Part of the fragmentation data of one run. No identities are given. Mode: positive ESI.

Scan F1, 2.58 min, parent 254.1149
strong (>30%): 254.1148
medium (5-30%): 90.9767 195.0995 196.9575 214.9195 232.9283
weak (<5%): 95.0855 112.9675 114.8409 119.0579 123.0809

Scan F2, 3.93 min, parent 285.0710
strong (>30%): 241.0812 285.0710
medium (5-30%): 62.9821 242.0850
weak (<5%): 80.9479 123.0805 125.9497 128.8794 171.9374 263.0675 269.1396 269.1746

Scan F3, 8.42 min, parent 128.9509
strong (>30%): 87.0041 113.9638
medium (5-30%): 77.9989 86.0065 96.0093
weak (<5%): 111.9684
